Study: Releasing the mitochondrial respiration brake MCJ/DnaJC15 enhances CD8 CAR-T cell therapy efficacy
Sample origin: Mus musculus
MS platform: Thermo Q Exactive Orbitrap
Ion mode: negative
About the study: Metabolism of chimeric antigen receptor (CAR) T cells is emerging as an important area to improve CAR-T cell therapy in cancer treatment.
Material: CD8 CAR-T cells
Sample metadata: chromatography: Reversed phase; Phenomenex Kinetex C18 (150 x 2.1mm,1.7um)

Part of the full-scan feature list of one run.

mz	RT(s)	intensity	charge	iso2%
880.214	145	9.8e4	-	-
213.150	145	7.1e4	-	-
250.145	146	3.7e5	-	-
895.206	146	2.9e5	1	-
311.259	146	2.5e5	-	-
715.555	146	1.9e5	1	-
399.252	146	1.3e5	-	-
307.200	146	1.2e5	-	-
179.035	146	1.2e5	-	-
459.351	146	1.0e5	-	-
421.236	146	8.7e4	-	-
367.161	146	6.7e4	-	-
207.012	146	6.3e4	-	-
196.025	146	6.1e4	-	-
389.264	146	5.6e4	-	-
135.042	146	5.4e4	-	-
243.160	146	5.2e4	-	-
367.269	146	1.6e5	-	-
545.406	146	1.3e5	-	-
393.313	146	1.0e5	-	-
817.502	146	7.7e4	-	-
207.106	146	7.6e4	-	-
237.098	146	7.3e4	-	-
277.166	146	4.6e5	-	-
87.009	146	4.3e5	-	-
241.056	146	3.0e5	-	-
97.328	146	2.4e5	-	-
173.046	146	1.8e5	-	-
337.187	146	1.8e5	-	-
211.170	146	1.7e5	-	-
367.285	146	1.4e5	-	-
313.143	146	1.4e5	-	-
879.214	146	1.3e5	-	-
241.108	146	1.0e5	-	-
368.193	146	1.0e5	-	-
93.824	146	1.0e5	-	-
252.099	146	9.8e4	-	-
398.258	146	9.7e4	-	-
355.285	146	9.0e4	-	-
487.419	146	8.1e4	-	-
213.015	146	8.1e4	-	-
75.009	146	7.8e4	-	-
242.176	146	7.5e4	-	-
261.985	146	7.3e4	-	-
183.066	146	6.7e4	-	-
73.029	146	6.4e4	-	-
279.164	146	6.2e4	-	-
119.933	146	6.2e4	-	-
159.103	146	5.2e4	-	-
894.206	147	3.7e5	-	-
677.550	147	1.1e5	-	-
373.297	147	1.1e5	-	-
343.177	147	1.1e5	-	-
163.040	147	8.3e4	-	-
898.203	147	7.7e4	-	-
729.625	147	7.6e4	-	-
229.145	147	7.4e4	-	-
167.071	147	6.8e4	-	-
155.035	147	6.7e4	-	-
308.198	147	6.3e4	-	-
97.579	147	6.3e4	-	-
98.949	147	4.7e5	-	-
372.294	147	2.7e5	-	-
700.529	147	9.0e4	-	-
375.271	147	7.5e4	-	-
160.937	147	6.9e4	-	-
95.976	147	5.6e4	-	-
131.071	147	1.3e5	-	-
580.339	147	2.2e5	-	-
153.092	147	8.6e4	-	-
93.824	147	8.4e4	-	-
227.092	147	6.9e4	-	-
877.215	148	2.1e5	1	-
213.015	148	7.6e4	-	-
265.145	148	5.9e4	-	-
505.375	148	4.8e5	1	-
301.166	148	1.0e5	-	-
267.144	148	6.4e4	-	-
868.187	148	5.4e5	-	-
673.563	148	2.7e5	1	-
215.093	148	1.0e5	-	-
333.220	148	9.8e4	-	-
425.327	148	9.7e4	-	-
264.161	148	8.9e4	-	-
557.497	148	8.7e4	-	-
366.164	148	8.2e4	-	-
565.342	148	7.9e4	-	-
441.304	148	7.5e4	-	-
468.281	148	6.8e4	-	-
735.523	148	6.6e4	-	-
417.211	148	5.2e4	-	-
211.061	148	5.0e4	-	-
300.263	148	1.4e5	-	-
225.025	148	1.2e5	-	-
209.118	148	7.7e4	-	-
137.987	148	6.3e4	-	-
200.002	148	5.9e4	-	-
393.288	148	5.7e4	-	-
263.129	148	5.7e4	-	-
873.180	149	6.9e4	-	-
785.670	149	6.5e4	-	-
127.948	149	1.2e5	-	-
281.174	149	1.0e5	-	-
399.275	150	4.6e5	1	-
314.078	150	2.2e5	-	-
515.282	150	1.2e5	-	-
160.937	150	9.2e4	-	-
137.024	150	8.9e4	-	-
140.986	150	7.2e4	-	-
339.236	150	6.7e4	-	-
99.045	150	6.0e4	-	-
248.973	150	5.8e4	-	-
183.103	150	8.5e4	-	-
131.035	150	8.3e4	-	-
611.329	150	6.2e4	-	-
187.134	150	6.2e4	-	-
311.163	150	5.7e4	-	-
112.986	150	6.0e5	-	-
375.277	150	1.8e5	-	-
390.294	150	7.8e4	-	-
98.025	150	6.6e4	-	-
239.093	150	6.5e4	-	-
766.539	150	5.4e4	-	-
869.185	150	5.8e5	1	-
185.075	150	1.5e5	-	-
207.106	150	9.1e4	-	-
419.244	150	8.4e4	-	-
307.205	150	7.7e4	-	-
512.290	150	7.0e4	-	-
431.320	150	6.9e4	-	-
169.051	150	6.4e4	-	-
881.515	150	6.0e4	-	-
381.241	150	5.8e4	-	-
838.523	150	5.6e4	-	-
381.195	150	5.5e4	-	-
367.270	151	2.9e5	-	-
315.075	151	2.1e5	-	-
266.151	151	2.0e5	-	-
163.040	151	9.0e4	-	-
802.560	151	7.3e4	-	-
413.230	151	7.2e4	-	-
261.985	151	5.9e4	-	-
585.360	151	5.9e4	-	-
202.970	151	5.6e4	-	-
240.063	151	2.0e5	-	-
426.188	151	1.6e5	-	-
257.139	151	8.6e4	-	-
224.032	151	8.6e4	-	-
413.166	151	7.8e4	-	-
97.981	151	5.5e4	-	-
180.034	151	3.2e5	-	-
236.096	151	2.0e5	-	-
429.214	151	1.4e5	-	-
192.083	151	1.2e5	-	-
897.204	151	1.2e5	1	-
237.098	151	1.0e5	-	-
149.010	151	9.8e4	-	-
543.297	151	7.8e4	-	-
119.933	151	7.2e4	-	-
409.291	151	7.0e4	-	-
239.067	151	5.3e4	-	-
771.501	151	5.2e4	-	-
225.186	151	3.9e5	-	-
729.571	151	2.8e5	1	-
555.482	151	1.9e5	-	-
171.066	151	1.1e5	-	-
369.267	151	9.9e4	-	-
568.362	151	8.5e4	-	-
445.336	151	8.3e4	-	-
700.529	151	7.8e4	-	-
305.203	151	6.4e4	-	-
124.007	151	5.7e4	-	-
299.202	152	2.2e5	-	-
629.497	152	2.0e5	1	-
516.391	152	1.6e5	-	-
135.043	152	7.8e4	-	-
93.824	152	7.5e4	-	-
75.009	152	6.9e4	-	-
80.975	152	6.5e4	-	-
461.291	152	5.7e4	-	-
257.176	152	5.6e5	1	-
369.301	152	4.6e5	1	-
240.059	152	4.3e5	-	-
594.376	152	2.2e5	-	-
224.028	152	1.8e5	-	-
435.252	152	1.3e5	-	-
133.992	152	1.1e5	-	-
249.078	152	1.1e5	-	-
891.543	152	8.3e4	-	-
390.295	152	7.9e4	-	-
862.501	152	7.3e4	-	-
73.029	152	7.2e4	-	-
749.535	152	7.1e4	-	-
277.145	152	7.1e4	-	-
529.281	152	6.7e4	-	-
873.182	152	6.6e4	-	-
761.580	152	6.3e4	-	-
273.134	152	6.1e4	-	-
817.502	152	5.4e4	-	-
796.512	152	5.0e4	-	-
178.067	152	1.8e5	-	-
873.667	152	1.0e5	-	-
365.249	152	9.8e4	-	-
726.545	152	7.9e4	-	-
95.976	152	7.2e4	-	-
79.957	152	5.6e4	-	-
417.212	152	5.5e4	-	-
183.005	152	5.1e4	-	-
564.344	153	1.2e5	-	-
888.559	153	6.9e4	-	-
344.170	153	7.5e4	-	-
240.081	153	7.1e4	-	-
880.214	153	6.3e4	-	-
229.144	153	5.3e4	-	-
497.093	153	1.0e5	-	-
214.859	153	6.7e4	-	-
255.124	153	6.1e4	-	-
420.153	153	5.5e4	-	-
271.228	153	4.5e5	-	-
294.135	153	8.8e4	-	-
236.971	153	7.4e4	-	-
112.955	153	5.9e4	-	-
135.971	154	4.7e5	-	-
535.413	154	2.5e5	-	-
157.051	154	1.1e5	-	-
601.524	154	9.9e4	-	-
469.283	154	9.0e4	-	-
398.258	154	7.9e4	-	-
137.036	154	6.7e4	-	-
119.947	154	6.2e4	-	-
139.007	154	5.5e4	-	-
97.328	154	2.2e5	-	-
723.517	154	1.1e5	-	-
199.098	154	9.0e4	-	-
487.419	154	5.9e4	-	-
804.576	154	5.8e4	-	-
181.051	154	5.6e4	-	-
786.672	154	5.5e4	-	-
248.973	154	5.5e4	-	-
237.092	154	5.4e4	-	-
836.537	154	5.2e4	-	-
234.976	154	2.5e5	-	-
143.071	154	1.5e5	-	-
189.113	154	1.5e5	-	-
353.342	154	1.1e5	-	-
277.144	154	7.1e4	-	-
82.041	154	6.9e4	-	-
183.103	154	6.9e4	-	-
134.897	154	6.9e4	-	-
678.552	154	6.0e4	-	-
501.398	154	5.9e4	-	-
371.138	154	5.5e4	-	-
873.533	154	5.2e4	-	-
369.268	154	9.3e4	-	-
442.266	154	9.3e4	-	-
272.231	154	9.0e4	-	-
223.098	154	8.0e4	-	-
688.581	154	7.3e4	-	-
241.144	154	5.3e4	-	-
543.482	155	4.2e5	1	-
433.260	155	7.3e4	-	-
213.186	155	6.3e5	1	-
437.291	155	1.1e5	-	-
475.382	155	6.6e4	-	-
98.025	155	6.0e4	-	-
654.462	155	5.6e4	-	-
341.270	155	9.7e4	-	-
285.244	155	9.1e4	-	-
413.246	155	8.9e4	-	-
271.119	155	8.4e4	-	-
345.168	155	8.2e4	-	-
215.051	155	5.6e4	-	-
446.242	155	5.1e4	-	-
397.332	155	5.9e4	-	-
118.933	156	4.8e5	-	-
279.164	156	6.0e4	-	-
677.448	156	5.3e4	-	-
375.277	156	1.5e5	-	-
91.022	156	1.0e5	-	-
793.503	156	9.5e4	-	-
213.015	156	8.7e4	-	-
151.040	156	6.8e4	-	-
417.304	156	6.4e4	-	-
140.986	156	5.8e4	-	-
339.290	156	4.7e5	-	-
369.268	156	1.1e5	-	-
93.824	156	7.2e4	-	-
375.269	156	7.0e4	-	-
390.294	156	6.9e4	-	-
187.134	156	6.1e4	-	-
163.040	156	5.7e4	-	-
297.134	156	5.6e4	-	-
419.338	156	5.0e4	-	-
383.317	157	1.3e5	-	-
185.028	157	1.1e5	-	-
538.388	157	7.1e4	-	-
141.019	157	8.9e4	-	-
613.560	157	5.4e5	-	-
299.150	157	8.0e4	-	-
747.518	157	7.8e4	-	-
261.985	157	7.6e4	-	-
812.508	157	7.2e4	-	-
830.519	157	6.2e4	-	-
269.249	157	5.9e4	-	-
366.165	157	5.0e4	-	-
367.269	157	2.0e5	-	-
114.020	157	1.1e5	-	-
117.933	157	1.0e5	-	-
239.129	157	6.9e4	-	-
375.309	158	1.6e5	-	-
207.012	158	8.2e4	-	-
698.513	158	7.6e4	-	-
891.542	158	7.6e4	-	-
411.234	158	6.5e4	-	-
155.035	158	6.3e4	-	-
83.025	158	6.1e4	-	-
79.957	158	5.9e4	-	-
369.267	158	9.1e4	-	-
474.388	158	1.8e5	-	-
168.989	158	1.1e5	-	-
393.312	158	9.3e4	-	-
445.372	158	8.2e4	-	-
475.382	158	7.4e4	-	-
766.539	158	6.8e4	-	-
116.936	158	6.4e4	-	-
569.282	158	5.9e4	-	-
327.233	158	3.7e5	1	-
614.563	158	2.5e5	-	-
239.202	158	2.4e5	-	-
187.061	158	1.3e5	-	-
569.497	158	1.3e5	-	-
538.378	158	1.1e5	-	-
138.020	158	8.7e4	-	-
183.066	158	7.5e4	-	-
818.591	158	7.4e4	-	-
751.548	158	7.1e4	-	-
164.035	158	6.6e4	-	-
283.228	158	6.1e4	-	-
217.072	158	6.1e4	-	-
277.145	158	5.9e4	-	-
654.461	158	5.3e4	-	-
295.228	158	5.2e4	-	-
535.403	159	2.6e5	-	-
461.349	159	8.8e4	-	-
86.000	159	8.0e4	-	-
677.449	159	6.9e4	-	-
213.113	159	6.7e4	-	-
679.547	159	6.0e4	-	-
181.051	159	5.9e4	-	-
197.082	159	5.4e4	-	-
136.892	159	6.2e5	-	-
389.335	159	1.3e5	-	-
657.529	159	9.2e4	-	-
487.419	159	8.9e4	-	-
209.118	159	7.2e4	-	-
547.422	159	7.0e4	-	-
213.015	159	7.0e4	-	-
881.515	159	6.7e4	-	-
821.517	159	6.4e4	-	-
116.035	159	6.3e4	-	-
97.066	159	5.8e4	-	-
135.945	159	2.2e5	-	-
390.294	159	8.6e4	-	-
757.656	159	8.5e4	-	-
471.263	159	6.9e4	-	-
112.955	159	6.7e4	-	-
446.242	159	6.3e4	-	-
145.087	159	5.2e4	-	-
389.287	160	1.7e5	-	-
111.009	160	1.3e5	-	-
213.150	160	7.0e4	-	-
570.500	160	6.3e4	-	-
298.247	160	5.3e4	-	-
126.965	160	5.7e5	-	-
593.373	160	4.9e5	-	-
98.949	160	4.1e5	-	-
571.513	160	1.6e5	-	-
165.041	160	1.5e5	-	-
298.156	160	1.5e5	-	-
95.976	160	8.2e4	-	-
145.051	160	7.4e4	-	-
409.291	160	7.1e4	-	-
802.560	160	6.4e4	-	-
784.513	160	6.2e4	-	-
212.979	160	5.8e4	-	-
618.484	160	5.7e4	-	-
248.582	160	2.9e5	-	-
327.180	160	1.1e5	-	-
300.263	160	1.0e5	-	-
110.976	160	9.9e4	-	-
451.325	160	9.3e4	-	-
389.340	160	8.4e4	-	-
512.290	160	7.9e4	-	-
615.566	160	6.6e4	-	-
240.077	160	6.5e4	-	-
229.145	160	5.3e4	-	-
199.134	160	5.0e4	-	-
241.217	160	3.6e5	1	-
369.267	160	8.7e4	-	-
294.135	160	8.3e4	-	-
